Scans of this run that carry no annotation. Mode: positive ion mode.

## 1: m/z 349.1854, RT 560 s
strong (>30%): 349.1838
medium (5-30%): 128.9458 216.0339 265.1439 289.1384 313.2097

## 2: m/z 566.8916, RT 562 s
strong (>30%): 158.9652 226.9507
medium (5-30%): 172.1106 192.0948 199.1563 200.9494 210.1102 228.9592 229.7769 249.1157 257.1229 267.2051 267.9832 325.1587

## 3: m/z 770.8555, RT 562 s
strong (>30%): 226.9509 362.9239 430.9121
medium (5-30%): 184.0750 186.0744 294.9428 363.9254 401.3028 408.8771 413.2660 416.8798 431.9184 462.8736 498.9042

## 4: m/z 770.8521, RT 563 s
strong (>30%): 226.9512 362.9255 430.9109 498.8987
medium (5-30%): 158.9698 294.9389 312.9804 500.9142 540.9238 566.8885 623.3907 634.8776 702.8622 770.8605

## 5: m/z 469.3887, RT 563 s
strong (>30%): 469.3853
medium (5-30%): 175.9543 194.9326 200.9538 210.0844 257.1167 289.1888 312.8854 327.8776 399.1889 402.1847 467.2860
weak (<5%): 444.4067 466.4862

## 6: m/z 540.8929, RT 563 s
strong (>30%): 200.9516
medium (5-30%): 132.9850 158.9598 202.9576 226.9549 243.9395 265.9673 285.2695 310.9276 320.2219 336.9303 337.8588 367.2114 539.3835

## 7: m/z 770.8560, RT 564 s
strong (>30%): 226.9513 362.9282 430.9137 566.8803 702.8522
medium (5-30%): 184.0766 294.9401 363.9442 364.9410 393.2874 498.8986 582.8579 634.8918 767.5709

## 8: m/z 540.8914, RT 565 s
strong (>30%): 200.9524
medium (5-30%): 136.0043 158.9637 175.1285 197.9753 201.9574 226.9577 242.9346 261.1043 268.9348 310.9233 321.2689 463.2110 510.3191

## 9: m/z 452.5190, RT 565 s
strong (>30%): 452.5167
medium (5-30%): 158.9619 193.0886 200.9518 206.2363 215.2497 243.1269 265.1720 301.1371 382.2926 435.1986 436.2621 448.8763 449.7664

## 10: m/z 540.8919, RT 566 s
strong (>30%): 200.9523
medium (5-30%): 158.9602 184.8922 199.9655 211.1003 226.9470 228.9595 242.9375 288.9204 310.9231 365.1422 381.8916 384.1194 539.3334

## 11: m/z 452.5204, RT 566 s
strong (>30%): 452.5182
medium (5-30%): 90.9769 129.9913 158.9593 200.9557 226.9493 240.0983 252.8764 256.2964 270.3169 273.3290 385.1811 393.2257 450.3234

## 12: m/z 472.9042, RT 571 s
strong (>30%): 200.9530
medium (5-30%): 129.9849 132.9881 158.9627 201.9550 207.1352 226.9491 262.1447 270.9300 270.9758 276.2792 336.9280 392.3789 471.2305

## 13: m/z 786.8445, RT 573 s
strong (>30%): 226.9516 378.9201
medium (5-30%): 184.0774 323.9970 336.9154 338.9312 417.2172 447.9084 514.8878 515.8919 516.8780 582.8565 608.8623 784.5195

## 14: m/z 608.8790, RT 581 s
strong (>30%): 200.9525
medium (5-30%): 136.9601 158.9631 226.9539 235.1292 243.9473 268.9464 276.9410 336.9271 375.9384 380.1018 404.9102 489.4174 571.4941

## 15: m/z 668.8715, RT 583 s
strong (>30%): 226.9511 227.9531
medium (5-30%): 242.9234 332.9901 336.9293 362.9360 393.3267 430.9137 462.8793 466.5173 498.9030 535.4724 566.9000 632.9139

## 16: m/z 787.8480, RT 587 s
strong (>30%): 226.9503 310.9201
medium (5-30%): 158.9647 218.9243 255.9723 326.8944 362.9272 379.9137 430.9202 446.8954 447.9106 514.8767 540.8867 712.7575

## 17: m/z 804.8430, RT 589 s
strong (>30%): 226.9534 466.5450 802.5583
medium (5-30%): 300.9096 336.9347 362.9268 421.2428 430.9136 462.8605 463.8778 571.3845 598.8463 744.5035 800.4769

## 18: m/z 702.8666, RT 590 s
strong (>30%): 226.9521 362.9276
medium (5-30%): 158.9647 294.9407 430.9146
weak (<5%): 227.9539 277.2199 294.8857 362.3380 363.9336 364.9387 450.8875 498.8979 662.8542

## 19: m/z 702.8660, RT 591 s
strong (>30%): 226.9512 362.9300 430.9135 498.8975
medium (5-30%): 158.9589 228.9550 239.9796 281.1309 294.9434 335.3040 431.9199 434.8940 566.9041 634.8766

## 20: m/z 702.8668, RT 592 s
strong (>30%): 226.9527 362.9285
medium (5-30%): 158.9659 227.9557 294.9391 363.9281 430.9191 430.9653 434.8938
weak (<5%): 294.1962 430.8278 449.2162 481.4129 637.2776

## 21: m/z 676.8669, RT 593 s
strong (>30%): 336.9291 362.9276 404.9161 472.9018
medium (5-30%): 200.9547 226.9522 266.0362 266.9784 337.9292 401.9623 404.9844 540.9078 582.8634 624.8691

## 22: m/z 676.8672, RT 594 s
strong (>30%): 200.9486 226.9517 336.9254 362.9298 404.9186 472.9022
medium (5-30%): 174.9448 230.1032 265.9595 378.9123 401.2078 405.9189 446.9153 456.8357

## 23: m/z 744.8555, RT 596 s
strong (>30%): 226.9512 336.9285 404.9131 430.9155 472.8997 540.8976
medium (5-30%): 227.9497 241.8110 469.9251 473.7968 511.8962 542.8950 567.8904 608.8727

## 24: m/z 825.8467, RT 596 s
strong (>30%): 226.9526 540.8877
medium (5-30%): 158.9682 269.9552 362.9248 394.2960 421.2482 430.9183 468.2036 495.0351 541.6794 544.7036 556.8835 814.9020

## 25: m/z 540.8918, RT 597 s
strong (>30%): 200.9537 226.9543
medium (5-30%): 129.9912 135.0038 158.9657 164.1509 174.9319 202.9540 223.1236 227.9504 265.9553 291.8900 362.9387 428.1927

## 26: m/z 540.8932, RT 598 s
strong (>30%): 158.9643 200.9538 226.9569
medium (5-30%): 130.9901 135.0002 200.9951 201.9528 202.9552 215.9902 251.1277 310.9319 446.9033 471.4089 539.2877

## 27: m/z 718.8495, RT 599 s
strong (>30%): 226.9527
medium (5-30%): 243.9445 265.9667 271.9832 289.1781 294.9441 295.9601 329.1228 353.1887 362.9300 378.9172 379.9298 421.9063 430.9113

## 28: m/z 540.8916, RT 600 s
strong (>30%): 200.9527
medium (5-30%): 130.0962 135.0039 158.9628 203.0682 226.9496 252.8816 265.9754 266.9715 268.9421 270.9760 310.1456 498.3120 539.3459

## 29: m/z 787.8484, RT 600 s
strong (>30%): 226.9514 362.9280 378.9077 447.8999
medium (5-30%): 242.9304 244.9775 277.2130 310.9248 379.9187 446.9033 450.0633 514.8950 583.4988 583.8787

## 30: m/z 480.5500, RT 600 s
strong (>30%): 480.5474
medium (5-30%): 152.0780 158.9674 164.9341 198.9936 217.1114 226.9569 237.1111 326.9378 340.9570 406.1256 432.3151 432.3606 478.0204

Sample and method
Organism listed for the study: Scleractinia
Instrument: maXis
Preparation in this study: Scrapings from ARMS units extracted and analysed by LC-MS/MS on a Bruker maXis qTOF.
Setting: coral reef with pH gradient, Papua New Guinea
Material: ARMS unit scrapings
Method: maXis qTOF LC-MS
Study: Papua New Guinea pH gradient ARMS
MassIVE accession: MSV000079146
